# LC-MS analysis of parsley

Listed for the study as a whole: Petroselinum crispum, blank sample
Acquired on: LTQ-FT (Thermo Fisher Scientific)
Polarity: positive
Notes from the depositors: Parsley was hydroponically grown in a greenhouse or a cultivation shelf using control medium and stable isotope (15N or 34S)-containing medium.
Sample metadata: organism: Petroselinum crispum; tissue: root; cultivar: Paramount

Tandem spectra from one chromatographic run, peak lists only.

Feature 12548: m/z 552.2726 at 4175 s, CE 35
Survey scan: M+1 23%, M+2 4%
Mass & Relative intensity \\
405.2969 & 100.0 \\
423.1842 & 38.2 \\
477.4061 & 13.3 \\
179.0987 & 7.7 \\
308.1774 & 4.4 \\
277.1896 & 3.2 \\

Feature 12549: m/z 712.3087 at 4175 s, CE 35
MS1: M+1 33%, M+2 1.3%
Mass & Relative intensity \\
694.2711 & 100.0 \\
403.2924 & 68.1 \\
628.2953 & 34.9 \\
274.1242 & 29.7 \\
421.2946 & 20.9 \\
658.3321 & 16.3 \\
676.3140 & 15.9 \\
238.0683 & 11.0 \\
256.0997 & 5.6 \\
420.6798 & 4.0 \\
531.0750 & 2.3 \\

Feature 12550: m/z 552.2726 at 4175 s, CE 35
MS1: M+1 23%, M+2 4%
Mass & Relative intensity \\
405.3350 & 100.0 \\
423.1761 & 50.0 \\
406.3290 & 44.8 \\
424.1966 & 18.7 \\
477.3030 & 15.3 \\
179.0148 & 9.2 \\
478.4307 & 6.0 \\
308.2075 & 5.9 \\
277.2029 & 3.3 \\

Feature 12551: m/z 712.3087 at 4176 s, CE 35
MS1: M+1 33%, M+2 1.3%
Mass & Relative intensity \\
694.2687 & 100.0 \\
403.2990 & 48.2 \\
628.3238 & 23.0 \\
274.0605 & 22.4 \\
421.1534 & 17.9 \\
676.2690 & 13.3 \\
658.3970 & 12.1 \\
695.2846 & 9.1 \\
238.0940 & 7.6 \\
256.0811 & 4.8 \\

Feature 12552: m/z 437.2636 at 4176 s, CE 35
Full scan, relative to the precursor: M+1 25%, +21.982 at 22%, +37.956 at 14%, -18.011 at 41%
Mass & Relative intensity \\
419.2505 & 100.0 \\
401.4128 & 4.2 \\
283.1675 & 2.0 \\

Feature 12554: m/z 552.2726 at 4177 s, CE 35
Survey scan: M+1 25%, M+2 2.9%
Mass & Relative intensity \\
405.3373 & 100.0 \\
423.1555 & 39.5 \\
477.4648 & 13.0 \\
178.9431 & 8.4 \\
277.2081 & 3.6 \\
308.1428 & 3.3 \\
404.3998 & 3.1 \\
161.9061 & 2.1 \\
320.2210 & 2.0 \\

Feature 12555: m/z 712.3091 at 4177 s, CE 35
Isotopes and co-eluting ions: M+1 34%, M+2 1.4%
Mass & Relative intensity \\
694.2748 & 100.0 \\
403.3331 & 71.1 \\
628.3489 & 37.1 \\
274.1786 & 30.4 \\
421.1713 & 24.3 \\
658.3945 & 17.5 \\
676.2881 & 12.0 \\
238.1156 & 9.5 \\
256.0955 & 4.1 \\

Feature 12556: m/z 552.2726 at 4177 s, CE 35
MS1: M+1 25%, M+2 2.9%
Mass & Relative intensity \\
405.3251 & 100.0 \\
423.1808 & 46.4 \\
406.3154 & 32.2 \\
477.3210 & 13.0 \\
424.2210 & 12.9 \\
179.0327 & 8.8 \\
308.1230 & 5.1 \\
478.3479 & 4.6 \\
277.1185 & 3.1 \\
162.0601 & 2.0 \\

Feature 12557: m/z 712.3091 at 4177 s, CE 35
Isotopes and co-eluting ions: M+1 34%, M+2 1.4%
Mass & Relative intensity \\
694.2643 & 100.0 \\
403.3311 & 55.9 \\
274.0979 & 24.6 \\
628.3728 & 23.3 \\
421.2105 & 16.4 \\
658.3055 & 10.9 \\
676.2476 & 10.2 \\
695.2523 & 9.4 \\
238.1424 & 7.6 \\
256.1625 & 4.4 \\

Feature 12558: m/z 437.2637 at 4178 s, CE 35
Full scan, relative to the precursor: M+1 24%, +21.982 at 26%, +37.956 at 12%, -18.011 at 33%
Mass & Relative intensity \\
419.2704 & 100.0 \\
401.3695 & 3.9 \\
283.1453 & 2.0 \\

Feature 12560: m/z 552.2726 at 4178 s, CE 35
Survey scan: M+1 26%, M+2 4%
Mass & Relative intensity \\
405.2844 & 100.0 \\
423.2216 & 40.2 \\
477.3941 & 14.3 \\
178.9984 & 8.2 \\
308.1990 & 4.0 \\
277.2468 & 3.4 \\
534.3314 & 2.1 \\

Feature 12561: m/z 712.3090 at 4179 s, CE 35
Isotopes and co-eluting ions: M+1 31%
Mass & Relative intensity \\
694.2442 & 100.0 \\
403.2452 & 69.9 \\
628.3235 & 34.7 \\
274.1695 & 29.1 \\
421.1139 & 21.7 \\
676.1912 & 16.1 \\
658.4393 & 15.0 \\
238.1262 & 9.8 \\
256.1734 & 7.5 \\
226.0104 & 2.6 \\

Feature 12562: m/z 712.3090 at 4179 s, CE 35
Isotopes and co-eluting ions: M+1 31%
Mass & Relative intensity \\
694.2686 & 100.0 \\
403.3141 & 48.5 \\
628.3240 & 24.1 \\
274.1335 & 23.1 \\
421.1538 & 18.0 \\
676.2995 & 11.7 \\
658.3594 & 10.8 \\
695.2440 & 10.6 \\
238.0480 & 6.3 \\
256.0598 & 4.9 \\

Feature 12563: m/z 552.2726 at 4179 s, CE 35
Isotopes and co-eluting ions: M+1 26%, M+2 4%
Mass & Relative intensity \\
405.3070 & 100.0 \\
423.2050 & 47.9 \\
406.4050 & 26.7 \\
477.3336 & 11.5 \\
424.1808 & 10.2 \\
179.1229 & 9.0 \\
308.1860 & 4.6 \\
478.4269 & 4.3 \\
277.1565 & 3.6 \\

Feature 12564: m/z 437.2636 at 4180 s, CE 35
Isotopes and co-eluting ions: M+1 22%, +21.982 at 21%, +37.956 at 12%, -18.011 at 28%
Mass & Relative intensity \\
419.2900 & 100.0 \\
401.3236 & 4.0 \\
283.2680 & 2.3 \\

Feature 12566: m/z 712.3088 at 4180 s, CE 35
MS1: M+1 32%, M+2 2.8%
Mass & Relative intensity \\
694.4077 & 100.0 \\
403.2789 & 79.5 \\
628.4003 & 42.0 \\
274.0748 & 33.4 \\
421.2243 & 24.1 \\
658.3398 & 19.7 \\
676.2418 & 17.6 \\
238.1293 & 13.5 \\
693.7717 & 12.7 \\
256.1074 & 8.3 \\
226.0692 & 2.9 \\

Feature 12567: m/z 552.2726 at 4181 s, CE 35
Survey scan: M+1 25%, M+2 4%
Mass & Relative intensity \\
405.3176 & 100.0 \\
423.2341 & 39.2 \\
477.3219 & 16.3 \\
179.0846 & 9.1 \\
308.1741 & 4.3 \\
277.1832 & 3.1 \\
534.3506 & 2.8 \\

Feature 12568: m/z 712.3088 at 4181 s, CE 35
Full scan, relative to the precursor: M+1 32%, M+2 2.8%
Mass & Relative intensity \\
694.3005 & 100.0 \\
403.3209 & 47.1 \\
628.3430 & 21.7 \\
274.1520 & 20.6 \\
421.1780 & 18.1 \\
695.4352 & 16.4 \\
676.2742 & 10.9 \\
658.3193 & 8.7 \\
238.0330 & 6.0 \\
256.0883 & 4.0 \\
404.3754 & 3.7 \\
629.4526 & 2.2 \\

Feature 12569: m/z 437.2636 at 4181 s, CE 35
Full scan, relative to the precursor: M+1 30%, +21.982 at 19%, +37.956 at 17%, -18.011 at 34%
Mass & Relative intensity \\
419.2747 & 100.0 \\
401.3153 & 4.7 \\
283.1558 & 2.7 \\

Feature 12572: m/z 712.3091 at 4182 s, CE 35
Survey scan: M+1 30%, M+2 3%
Mass & Relative intensity \\
694.2444 & 100.0 \\
403.3035 & 71.7 \\
628.4057 & 34.6 \\
274.0641 & 31.7 \\
421.2130 & 22.7 \\
658.3903 & 15.1 \\
676.2552 & 14.6 \\
238.0469 & 10.0 \\
256.1230 & 6.9 \\

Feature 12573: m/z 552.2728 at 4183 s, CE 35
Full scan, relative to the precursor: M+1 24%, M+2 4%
Mass & Relative intensity \\
405.3519 & 100.0 \\
423.1635 & 42.2 \\
477.3254 & 14.9 \\
404.4962 & 12.5 \\
178.9595 & 8.5 \\
308.1447 & 4.7 \\
534.4102 & 3.3 \\
277.1935 & 3.1 \\
403.4282 & 3.0 \\
161.9849 & 2.2 \\

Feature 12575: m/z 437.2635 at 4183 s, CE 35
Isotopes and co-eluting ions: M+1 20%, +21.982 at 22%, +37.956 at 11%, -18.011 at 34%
Mass & Relative intensity \\
419.2368 & 100.0 \\
401.2580 & 4.9 \\
283.1265 & 2.0 \\

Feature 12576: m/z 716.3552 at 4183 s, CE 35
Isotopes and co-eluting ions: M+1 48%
Mass & Relative intensity \\
587.4090 & 100.0 \\
569.4155 & 52.1 \\
698.4305 & 46.6 \\
641.4277 & 28.7 \\
441.3448 & 15.6 \\
409.3654 & 11.8 \\
697.5295 & 7.8 \\
680.4894 & 5.3 \\
484.4348 & 4.5 \\
423.3642 & 3.4 \\
391.3224 & 3.4 \\
551.4301 & 3.3 \\
699.5256 & 3.0 \\
623.5003 & 2.9 \\
578.2748 & 2.2 \\

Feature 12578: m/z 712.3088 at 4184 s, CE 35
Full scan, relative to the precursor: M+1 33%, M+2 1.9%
Mass & Relative intensity \\
694.2675 & 100.0 \\
403.2997 & 77.3 \\
628.3838 & 33.9 \\
274.1335 & 30.9 \\
421.1759 & 26.7 \\
676.3130 & 13.9 \\
658.3209 & 13.0 \\
238.1234 & 10.4 \\
256.1320 & 5.9 \\
226.0220 & 3.0 \\

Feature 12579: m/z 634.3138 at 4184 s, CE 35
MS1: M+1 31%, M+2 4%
Mass & Relative intensity \\
505.3597 & 100.0 \\
359.2075 & 85.1 \\
313.1503 & 24.5 \\
402.1764 & 23.2 \\
385.3732 & 18.4 \\
559.5082 & 14.1 \\
488.4687 & 13.7 \\
209.0707 & 11.2 \\
295.2216 & 10.4 \\
238.0181 & 7.5 \\
326.2769 & 6.3 \\
235.0795 & 5.9 \\
191.2031 & 5.6 \\
487.6800 & 5.6 \\
616.5684 & 5.3 \\
486.2606 & 4.6 \\
327.2990 & 4.4 \\
210.1606 & 4.4 \\
249.1425 & 4.1 \\
413.3135 & 4.1 \\
615.8050 & 3.9 \\
223.1431 & 3.6 \\

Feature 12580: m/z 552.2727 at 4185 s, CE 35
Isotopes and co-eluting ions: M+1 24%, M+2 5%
Mass & Relative intensity \\
405.3233 & 100.0 \\
423.2063 & 42.5 \\
404.4433 & 18.7 \\
477.3260 & 13.5 \\
179.0012 & 6.8 \\
308.2076 & 4.2 \\
403.2825 & 4.0 \\
277.2233 & 3.1 \\
534.3515 & 2.7 \\

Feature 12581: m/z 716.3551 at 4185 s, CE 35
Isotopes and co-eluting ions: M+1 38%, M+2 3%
Mass & Relative intensity \\
587.4280 & 100.0 \\
569.4075 & 50.4 \\
698.4246 & 43.4 \\
641.5282 & 23.9 \\
441.4230 & 17.3 \\
409.2667 & 10.7 \\
697.5604 & 6.7 \\
484.4224 & 6.0 \\
680.5396 & 5.0 \\
391.3293 & 3.3 \\
623.5203 & 3.2 \\
423.4268 & 3.2 \\
551.4402 & 3.1 \\
699.5729 & 2.7 \\
351.3651 & 2.3 \\

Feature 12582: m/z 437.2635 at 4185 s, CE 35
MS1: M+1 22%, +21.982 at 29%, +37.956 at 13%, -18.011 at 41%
Mass & Relative intensity \\
419.3065 & 100.0 \\
401.2769 & 4.5 \\
283.0186 & 2.5 \\

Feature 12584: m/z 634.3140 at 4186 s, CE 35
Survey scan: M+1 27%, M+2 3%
Mass & Relative intensity \\
505.2614 & 100.0 \\
359.2847 & 94.6 \\
313.2390 & 26.3 \\
559.3444 & 20.2 \\
402.3748 & 19.1 \\
385.3404 & 18.6 \\
488.3753 & 18.4 \\
208.9948 & 14.0 \\
295.1972 & 12.7 \\
238.1188 & 11.0 \\
616.3489 & 8.8 \\
326.3202 & 6.2 \\
191.2455 & 5.9 \\
235.1586 & 5.4 \\
325.3250 & 5.1 \\
401.7715 & 4.9 \\
223.0800 & 4.3 \\
486.3649 & 4.1 \\
413.4200 & 4.1 \\
277.1894 & 3.7 \\
210.1039 & 3.5 \\
263.1535 & 3.2 \\

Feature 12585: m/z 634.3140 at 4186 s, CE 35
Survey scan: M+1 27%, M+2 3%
Mass & Relative intensity \\
505.2491 & 100.0 \\
359.1884 & 80.3 \\
313.2159 & 22.3 \\
506.3902 & 19.2 \\
402.2368 & 16.8 \\
385.2271 & 14.3 \\
559.4034 & 14.2 \\
488.2976 & 12.9 \\
360.1860 & 10.1 \\
295.1703 & 8.4 \\
209.1467 & 7.7 \\
238.1294 & 7.1 \\
616.4189 & 5.0 \\
326.2460 & 4.9 \\
413.2690 & 4.0 \\
314.1840 & 4.0 \\
303.1554 & 3.9 \\
210.0485 & 3.8 \\
560.5287 & 3.5 \\
327.2961 & 3.5 \\
489.3904 & 3.4 \\
191.0957 & 3.3 \\

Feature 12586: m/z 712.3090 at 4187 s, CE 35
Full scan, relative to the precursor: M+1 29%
Mass & Relative intensity \\
694.3348 & 100.0 \\
403.3099 & 84.4 \\
628.4247 & 43.3 \\
274.1583 & 35.2 \\
421.2958 & 23.1 \\
693.7305 & 19.1 \\
676.4203 & 15.2 \\
658.3521 & 14.9 \\
238.0569 & 8.9 \\
256.0812 & 8.7 \\
420.6743 & 5.5 \\
675.7766 & 2.5 \\

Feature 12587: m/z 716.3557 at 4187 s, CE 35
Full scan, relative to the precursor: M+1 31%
Mass & Relative intensity \\
587.3810 & 100.0 \\
569.3937 & 55.2 \\
698.3256 & 53.2 \\
641.4370 & 24.0 \\
441.3644 & 18.9 \\
409.3757 & 10.9 \\
680.5801 & 4.8 \\
484.3760 & 4.5 \\
391.4330 & 3.8 \\
551.3886 & 3.8 \\
699.4659 & 3.7 \\
623.4507 & 3.7 \\
423.2952 & 2.8 \\
351.2808 & 2.5 \\

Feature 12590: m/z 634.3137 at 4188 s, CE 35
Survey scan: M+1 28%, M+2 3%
Mass & Relative intensity \\
505.2825 & 100.0 \\
359.2103 & 80.1 \\
313.1091 & 26.1 \\
402.1210 & 23.6 \\
385.2075 & 21.3 \\
488.3741 & 18.1 \\
559.4536 & 16.8 \\
295.1364 & 11.4 \\
209.0265 & 11.0 \\
238.0502 & 9.3 \\
191.1108 & 6.2 \\
413.4052 & 5.6 \\
616.4951 & 5.4 \\
326.3362 & 5.3 \\
235.0987 & 5.1 \\
223.1167 & 5.0 \\
486.3676 & 4.7 \\
325.3390 & 4.7 \\
327.2476 & 4.3 \\
303.2117 & 3.8 \\
193.0644 & 3.6 \\
210.0387 & 3.3 \\

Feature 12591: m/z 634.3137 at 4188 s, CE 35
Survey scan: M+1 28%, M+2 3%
Mass & Relative intensity \\
505.3000 & 100.0 \\
359.2217 & 65.4 \\
313.1705 & 21.7 \\
506.3482 & 19.5 \\
402.1746 & 18.2 \\
488.2915 & 14.2 \\
385.2979 & 13.3 \\
208.9777 & 13.3 \\
360.2320 & 12.5 \\
559.3887 & 11.5 \\
295.1236 & 8.2 \\
238.0963 & 6.9 \\
403.2381 & 5.1 \\
326.2800 & 5.1 \\
327.2640 & 4.6 \\
191.2451 & 4.4 \\
210.1390 & 4.3 \\
413.3134 & 4.2 \\
616.3406 & 3.9 \\
235.1183 & 3.8 \\
560.4203 & 3.8 \\
325.3205 & 3.8 \\

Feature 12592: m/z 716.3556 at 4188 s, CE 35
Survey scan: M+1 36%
Mass & Relative intensity \\
587.4025 & 100.0 \\
569.3952 & 58.3 \\
698.4553 & 46.3 \\
641.4328 & 23.7 \\
441.3597 & 17.3 \\
409.4603 & 8.8 \\
697.8301 & 7.7 \\
484.4150 & 6.7 \\
680.4759 & 5.7 \\
699.4858 & 4.0 \\
551.4266 & 3.7 \\
423.2643 & 3.7 \\
391.3870 & 3.5 \\
623.4106 & 3.1 \\
351.3045 & 2.9 \\
578.3631 & 2.1 \\

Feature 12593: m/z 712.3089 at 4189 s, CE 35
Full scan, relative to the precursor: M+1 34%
Mass & Relative intensity \\
694.2338 & 100.0 \\
403.2990 & 66.7 \\
628.3663 & 33.2 \\
274.0836 & 28.2 \\
421.1208 & 22.2 \\
658.3134 & 13.3 \\
676.4351 & 12.0 \\
238.1133 & 10.2 \\
256.1584 & 6.1 \\
675.7705 & 3.7 \\
531.1046 & 2.0 \\

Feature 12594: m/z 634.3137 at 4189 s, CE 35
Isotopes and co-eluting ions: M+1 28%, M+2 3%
Mass & Relative intensity \\
506.3145 & 100.0 \\
360.2426 & 70.6 \\
359.2845 & 43.8 \\
505.4050 & 33.9 \\
507.2717 & 23.4 \\
403.3243 & 21.9 \\
313.0906 & 19.4 \\
560.4261 & 19.2 \\
489.2963 & 19.1 \\
361.3647 & 17.7 \\
314.2870 & 14.1 \\
386.3042 & 13.1 \\
209.1868 & 9.7 \\
617.4930 & 8.1 \\
404.3483 & 7.5 \\
385.3157 & 7.4 \\
210.1929 & 7.1 \\
295.1841 & 6.6 \\
561.4241 & 6.5 \\
488.4333 & 5.9 \\
326.2913 & 5.9 \\
191.0802 & 5.5 \\

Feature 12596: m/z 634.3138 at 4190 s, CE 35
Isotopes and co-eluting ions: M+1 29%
Mass & Relative intensity \\
505.2971 & 100.0 \\
359.2045 & 82.4 \\
313.2534 & 27.7 \\
402.1945 & 24.9 \\
385.2393 & 16.2 \\
209.0559 & 14.8 \\
488.3934 & 14.7 \\
559.5444 & 11.1 \\
295.0757 & 10.5 \\
238.1382 & 9.1 \\
191.1245 & 6.7 \\
235.1388 & 6.6 \\
303.2691 & 5.8 \\
616.4451 & 5.8 \\
486.2778 & 5.6 \\
326.3583 & 5.6 \\
325.3354 & 5.0 \\
223.0408 & 3.5 \\
487.3535 & 3.4 \\
263.2145 & 3.3 \\
558.9329 & 3.2 \\
249.1736 & 3.2 \\

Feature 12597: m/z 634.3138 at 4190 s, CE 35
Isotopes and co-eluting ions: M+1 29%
Mass & Relative intensity \\
505.2763 & 100.0 \\
359.2298 & 76.0 \\
313.1287 & 24.8 \\
506.3155 & 22.3 \\
402.1982 & 18.3 \\
385.2396 & 14.2 \\
559.3823 & 13.9 \\
360.3258 & 12.5 \\
488.3466 & 12.4 \\
209.0797 & 9.3 \\
295.1936 & 7.1 \\
326.3500 & 7.1 \\
238.1709 & 6.1 \\
403.2997 & 5.6 \\
413.2562 & 5.3 \\
616.4947 & 4.8 \\
386.3590 & 4.8 \\
235.1592 & 4.7 \\
325.2888 & 4.7 \\
327.3456 & 4.5 \\
263.2205 & 4.0 \\
489.4125 & 3.9 \\

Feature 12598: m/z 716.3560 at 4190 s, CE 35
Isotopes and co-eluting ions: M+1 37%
Mass & Relative intensity \\
587.3826 & 100.0 \\
569.4155 & 51.7 \\
698.3394 & 51.0 \\
641.4141 & 23.7 \\
441.3364 & 13.1 \\
409.3763 & 10.2 \\
484.3135 & 4.5 \\
680.6057 & 4.4 \\
623.4009 & 4.0 \\
551.5478 & 3.8 \\
391.4161 & 3.5 \\
423.3517 & 3.0 \\
699.4078 & 2.9 \\

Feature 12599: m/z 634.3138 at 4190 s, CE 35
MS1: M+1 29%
Mass & Relative intensity \\
506.3331 & 100.0 \\
360.2328 & 61.9 \\
359.2427 & 36.2 \\
507.2799 & 25.3 \\
505.4343 & 25.0 \\
560.3278 & 18.7 \\
403.2436 & 18.3 \\
489.3612 & 15.8 \\
313.1384 & 15.4 \\
314.1544 & 11.6 \\
361.3437 & 11.2 \\
386.2914 & 10.6 \\
210.0330 & 9.0 \\
209.0485 & 7.7 \\
327.2940 & 7.2 \\
402.1341 & 7.2 \\
385.2216 & 6.7 \\
326.2383 & 6.5 \\
295.0490 & 6.3 \\
488.3369 & 6.0 \\
238.0927 & 5.9 \\
617.4236 & 5.2 \\

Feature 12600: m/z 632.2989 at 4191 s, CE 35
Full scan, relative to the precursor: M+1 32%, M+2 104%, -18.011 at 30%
Mass & Relative intensity \\
485.2561 & 100.0 \\
382.3383 & 74.4 \\
295.1419 & 61.2 \\
356.2716 & 26.0 \\
400.2319 & 14.9 \\
384.4402 & 13.4 \\
557.4650 & 12.3 \\
204.0927 & 7.4 \\
417.2739 & 6.8 \\
307.1039 & 6.8 \\
348.2291 & 6.8 \\
503.2524 & 4.9 \\
416.2334 & 4.6 \\
429.3373 & 4.6 \\
439.4446 & 4.5 \\
349.1833 & 4.5 \\
614.5354 & 4.2 \\
300.3032 & 3.5 \\
335.2153 & 3.4 \\
333.2192 & 3.1 \\
260.1439 & 2.9 \\
220.1514 & 2.9 \\

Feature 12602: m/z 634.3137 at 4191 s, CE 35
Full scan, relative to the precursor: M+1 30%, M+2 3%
Mass & Relative intensity \\
505.2711 & 100.0 \\
359.2753 & 83.8 \\
313.1149 & 30.5 \\
402.2682 & 26.2 \\
385.2161 & 19.2 \\
559.3972 & 16.5 \\
488.3973 & 13.5 \\
209.1186 & 10.7 \\
295.0878 & 9.5 \\
191.1921 & 7.6 \\
238.1576 & 7.3 \\
235.1367 & 7.2 \\
326.2514 & 7.0 \\
413.2975 & 6.3 \\
325.3193 & 5.5 \\
249.1344 & 5.3 \\
616.4872 & 4.8 \\
486.3361 & 4.1 \\
327.2259 & 4.0 \\
487.3521 & 3.7 \\
210.1620 & 3.5 \\
263.2063 & 3.5 \\

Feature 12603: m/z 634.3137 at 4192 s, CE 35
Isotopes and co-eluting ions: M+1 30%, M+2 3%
Mass & Relative intensity \\
505.2409 & 100.0 \\
359.2042 & 74.6 \\
313.1473 & 24.6 \\
506.3654 & 23.2 \\
402.2106 & 20.3 \\
385.2643 & 14.9 \\
360.2541 & 13.0 \\
559.3348 & 12.8 \\
488.3235 & 12.6 \\
209.1016 & 8.6 \\
295.1013 & 7.7 \\
238.1483 & 7.1 \\
191.1676 & 5.5 \\
326.3459 & 5.1 \\
403.2251 & 5.0 \\
413.2496 & 5.0 \\
487.4966 & 4.9 \\
210.1317 & 4.4 \\
616.5287 & 4.0 \\
235.1804 & 3.9 \\
489.4500 & 3.6 \\
325.2715 & 3.5 \\

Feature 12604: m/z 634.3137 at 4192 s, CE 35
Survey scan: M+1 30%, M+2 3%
Mass & Relative intensity \\
506.3360 & 100.0 \\
360.2385 & 57.4 \\
359.2090 & 38.2 \\
505.5237 & 38.1 \\
403.2423 & 23.7 \\
507.3099 & 23.1 \\
560.4133 & 16.7 \\
313.1811 & 16.4 \\
361.3135 & 16.4 \\
489.4186 & 14.4 \\
386.2850 & 11.0 \\
314.2493 & 10.8 \\
402.1931 & 10.6 \\
209.9953 & 8.2 \\
385.2961 & 7.8 \\
295.1808 & 7.5 \\
488.2802 & 6.6 \\
326.3358 & 6.5 \\
327.2587 & 6.0 \\
404.3683 & 5.9 \\
296.1998 & 5.1 \\
617.5106 & 5.0 \\

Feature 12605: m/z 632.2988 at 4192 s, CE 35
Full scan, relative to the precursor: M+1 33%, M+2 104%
Mass & Relative intensity \\
485.2912 & 100.0 \\
382.3402 & 70.6 \\
295.1194 & 63.8 \\
356.3022 & 31.2 \\
400.2227 & 14.4 \\
384.4317 & 14.0 \\
557.3351 & 13.5 \\
307.2275 & 8.4 \\
417.2430 & 6.5 \\
204.1352 & 6.2 \\
349.2806 & 5.2 \\
300.2700 & 5.0 \\
614.4246 & 4.2 \\
503.3433 & 4.0 \\
348.2435 & 3.9 \\
333.2824 & 3.7 \\
429.2402 & 3.6 \\
260.1410 & 3.5 \\
323.3948 & 3.4 \\
335.2122 & 3.3 \\
326.3137 & 2.8 \\
401.3370 & 2.7 \\

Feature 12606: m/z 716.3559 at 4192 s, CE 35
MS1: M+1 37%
Mass & Relative intensity \\
587.3817 & 100.0 \\
569.3708 & 54.7 \\
698.3870 & 49.1 \\
641.4254 & 26.6 \\
441.3898 & 15.2 \\
409.3107 & 9.5 \\
484.3723 & 4.6 \\
391.3853 & 4.5 \\
423.3967 & 4.4 \\
551.5072 & 4.1 \\
680.4516 & 4.0 \\
699.4540 & 3.1 \\
623.4099 & 2.5 \\
351.3495 & 2.0 \\

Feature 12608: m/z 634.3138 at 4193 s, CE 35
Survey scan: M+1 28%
Mass & Relative intensity \\
505.2426 & 100.0 \\
359.1650 & 88.5 \\
313.1743 & 27.8 \\
402.2540 & 24.8 \\
488.4111 & 18.8 \\
559.4418 & 17.7 \\
385.4400 & 14.5 \\
209.1230 & 11.4 \\
295.0480 & 10.6 \\
238.0300 & 10.1 \\
326.3091 & 8.1 \\
384.7527 & 7.7 \\
235.1076 & 7.1 \\
616.4683 & 5.8 \\
325.3424 & 4.8 \\
486.2971 & 4.4 \\
413.3019 & 4.3 \\
327.2704 & 4.1 \\
277.2423 & 4.0 \\
263.2972 & 3.8 \\
210.0963 & 3.6 \\
223.0383 & 3.4 \\

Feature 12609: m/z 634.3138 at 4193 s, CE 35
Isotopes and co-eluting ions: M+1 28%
Mass & Relative intensity \\
505.3105 & 100.0 \\
359.2202 & 70.7 \\
506.3638 & 22.7 \\
313.1758 & 21.8 \\
402.2200 & 16.9 \\
360.2408 & 16.7 \\
385.3138 & 16.2 \\
559.3287 & 12.3 \\
209.0474 & 11.5 \\
488.3412 & 11.4 \\
238.1219 & 9.5 \\
295.1397 & 9.3 \\
326.2922 & 5.9 \\
325.3232 & 5.3 \\
235.1066 & 5.3 \\
403.3589 & 5.0 \\
487.5727 & 4.9 \\
210.1515 & 4.5 \\
191.1958 & 4.4 \\
560.3935 & 4.2 \\
386.2679 & 3.8 \\
413.3827 & 3.5 \\

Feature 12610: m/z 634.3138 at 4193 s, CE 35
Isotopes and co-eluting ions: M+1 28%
Mass & Relative intensity \\
506.2884 & 100.0 \\
360.2196 & 58.4 \\
359.1885 & 30.3 \\
507.3508 & 21.6 \\
403.2726 & 19.4 \\
505.2424 & 18.0 \\
560.4031 & 16.1 \\
361.1794 & 14.8 \\
313.1515 & 14.5 \\
489.4023 & 14.5 \\
386.3237 & 12.8 \\
314.2347 & 10.9 \\
208.9943 & 7.2 \\
326.3657 & 6.6 \\
402.1570 & 6.1 \\
210.0822 & 5.9 \\
385.2412 & 5.6 \\
295.1646 & 5.1 \\
296.0449 & 4.6 \\
387.3495 & 4.5 \\
617.4014 & 4.5 \\
414.2908 & 4.5 \\

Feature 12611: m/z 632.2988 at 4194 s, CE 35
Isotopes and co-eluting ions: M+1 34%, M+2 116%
Mass & Relative intensity \\
485.2774 & 100.0 \\
382.3495 & 78.0 \\
295.1368 & 65.0 \\
356.3201 & 25.6 \\
400.2687 & 17.8 \\
557.4221 & 11.8 \\
384.4461 & 11.5 \\
307.1147 & 8.6 \\
204.1125 & 7.0 \\
417.2351 & 6.2 \\
349.2691 & 4.6 \\
348.1990 & 4.2 \\
503.2935 & 4.1 \\
416.2567 & 4.0 \\
300.2123 & 3.8 \\
439.4653 & 3.8 \\
314.1467 & 3.5 \\
614.5381 & 3.2 \\
326.2470 & 3.1 \\
375.2149 & 2.9 \\
361.1758 & 2.7 \\
194.1581 & 2.7 \\

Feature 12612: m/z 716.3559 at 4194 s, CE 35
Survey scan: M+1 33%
Mass & Relative intensity \\
587.4031 & 100.0 \\
569.4132 & 58.0 \\
698.3826 & 50.8 \\
641.5152 & 26.5 \\
441.3318 & 14.6 \\
409.3424 & 12.0 \\
551.4046 & 4.4 \\
680.4449 & 4.1 \\
391.3126 & 4.1 \\
484.3437 & 3.9 \\
423.3607 & 3.6 \\
699.5084 & 3.4 \\
623.5501 & 3.2 \\
351.3610 & 2.1 \\
578.2328 & 2.1 \\

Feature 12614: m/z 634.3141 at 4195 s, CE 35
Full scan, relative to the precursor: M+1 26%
Mass & Relative intensity \\
505.3403 & 100.0 \\
359.1705 & 78.7 \\
313.1808 & 27.0 \\
402.2476 & 23.2 \\
385.3630 & 17.0 \\
488.3990 & 16.6 \\
559.4203 & 15.4 \\
295.0802 & 13.3 \\
209.0534 & 9.4 \\
238.0290 & 7.2 \\
235.0640 & 6.7 \\
325.2910 & 6.5 \\
191.0471 & 5.6 \\
223.0933 & 5.2 \\
413.2410 & 5.1 \\
616.4150 & 5.0 \\
327.2691 & 4.7 \\
326.3041 & 4.3 \\
249.0569 & 3.5 \\
486.3062 & 3.5 \\
210.1178 & 3.4 \\
353.1979 & 3.3 \\

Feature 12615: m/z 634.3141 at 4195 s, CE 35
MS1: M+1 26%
Mass & Relative intensity \\
505.2809 & 100.0 \\
359.1719 & 67.3 \\
402.2132 & 21.9 \\
313.1311 & 20.1 \\
506.2548 & 18.2 \\
360.3256 & 12.7 \\
385.3148 & 12.6 \\
488.3177 & 11.9 \\
559.3820 & 9.3 \\
209.0729 & 8.0 \\
295.1744 & 7.7 \\
238.0930 & 6.9 \\
326.3339 & 4.7 \\
325.3659 & 4.6 \\
487.5651 & 4.4 \\
235.0637 & 4.0 \\
210.0550 & 3.7 \\
223.1886 & 3.4 \\
327.2155 & 3.4 \\
314.2154 & 3.3 \\
560.4848 & 3.3 \\
413.3506 & 3.1 \\

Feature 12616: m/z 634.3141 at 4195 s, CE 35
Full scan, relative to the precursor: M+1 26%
Mass & Relative intensity \\
506.3497 & 100.0 \\
360.2161 & 57.2 \\
359.2295 & 30.5 \\
505.4433 & 26.9 \\
507.3460 & 19.2 \\
403.1770 & 17.7 \\
313.1436 & 14.5 \\
560.3902 & 13.6 \\
361.2148 & 12.8 \\
314.1533 & 10.6 \\
489.4081 & 9.7 \\
386.2497 & 9.5 \\
385.2441 & 6.9 \\
209.0325 & 6.8 \\
402.2308 & 6.6 \\
210.1587 & 6.5 \\
238.1111 & 5.8 \\
488.3766 & 5.4 \\
328.2612 & 5.3 \\
327.3552 & 5.2 \\
191.2398 & 4.8 \\
404.3141 & 4.7 \\

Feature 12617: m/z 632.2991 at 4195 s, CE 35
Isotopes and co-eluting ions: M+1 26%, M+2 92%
Mass & Relative intensity \\
485.3338 & 100.0 \\
382.3057 & 80.4 \\
295.1443 & 63.7 \\
356.2586 & 25.7 \\
400.2786 & 14.9 \\
557.3885 & 14.1 \\
384.4316 & 12.3 \\
307.0698 & 9.5 \\
204.0291 & 7.9 \\
417.2950 & 6.8 \\
348.2241 & 5.3 \\
349.1528 & 4.8 \\
503.2559 & 4.7 \\
614.4745 & 4.6 \\
416.1505 & 3.6 \\
323.3197 & 3.6 \\
429.3183 & 3.2 \\
333.3007 & 3.2 \\
347.3593 & 3.2 \\
300.1285 & 3.0 \\
246.1979 & 2.6 \\
403.2220 & 2.6 \\

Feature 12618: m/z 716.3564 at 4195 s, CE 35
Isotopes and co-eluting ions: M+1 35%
Mass & Relative intensity \\
587.3454 & 100.0 \\
569.3732 & 63.4 \\
698.3463 & 62.8 \\
641.4874 & 23.7 \\
441.3917 & 14.9 \\
409.2880 & 10.8 \\
484.2742 & 7.3 \\
551.5210 & 4.6 \\
623.3737 & 4.0 \\
391.2987 & 3.7 \\
699.5019 & 3.6 \\
680.4247 & 3.3 \\
423.3322 & 2.7 \\

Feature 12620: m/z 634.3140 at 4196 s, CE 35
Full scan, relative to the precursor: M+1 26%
Mass & Relative intensity \\
505.2599 & 100.0 \\
359.2211 & 85.7 \\
313.1992 & 27.2 \\
402.2376 & 24.6 \\
385.4147 & 17.6 \\
559.3525 & 16.9 \\
488.3452 & 16.3 \\
209.0404 & 11.5 \\
238.1315 & 10.4 \\
295.1258 & 10.4 \\
326.2838 & 6.4 \\
235.1539 & 5.5 \\
616.4811 & 5.3 \\
191.1140 & 5.3 \\
413.1967 & 5.0 \\
223.1691 & 4.9 \\
210.0240 & 4.4 \\
303.0779 & 4.1 \\
327.2310 & 3.7 \\
617.4149 & 3.6 \\
384.6767 & 3.5 \\
487.3419 & 3.5 \\

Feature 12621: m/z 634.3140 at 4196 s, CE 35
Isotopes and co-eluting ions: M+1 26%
Mass & Relative intensity \\
505.2802 & 100.0 \\
359.2012 & 74.6 \\
313.1384 & 21.4 \\
506.3073 & 18.8 \\
402.1767 & 18.0 \\
385.2331 & 14.8 \\
559.3295 & 14.0 \\
360.2829 & 12.0 \\
488.4285 & 11.1 \\
209.0318 & 10.8 \\
238.0653 & 7.7 \\
295.1032 & 6.6 \\
327.2325 & 5.3 \\
191.1066 & 5.2 \\
413.3311 & 5.0 \\
560.4408 & 4.3 \\
386.3090 & 4.0 \\
210.0924 & 4.0 \\
616.4653 & 3.6 \\
403.3055 & 3.4 \\
235.0910 & 3.3 \\
314.2719 & 2.8 \\

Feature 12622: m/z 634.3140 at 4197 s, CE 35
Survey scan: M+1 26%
Mass & Relative intensity \\
506.2982 & 100.0 \\
360.2300 & 61.7 \\
359.2300 & 33.4 \\
505.4377 & 30.5 \\
507.3931 & 25.2 \\
403.2238 & 19.6 \\
313.1933 & 16.2 \\
560.2740 & 15.7 \\
314.1566 & 13.9 \\
489.3687 & 12.6 \\
361.2612 & 12.1 \\
386.2727 & 11.1 \\
209.1302 & 10.5 \\
238.1475 & 7.3 \\
402.1187 & 7.2 \\
385.2750 & 6.1 \\
327.3482 & 6.1 \\
296.1224 & 5.8 \\
488.3633 & 5.5 \\
404.3760 & 5.3 \\
617.4510 & 5.2 \\
414.3605 & 5.0 \\
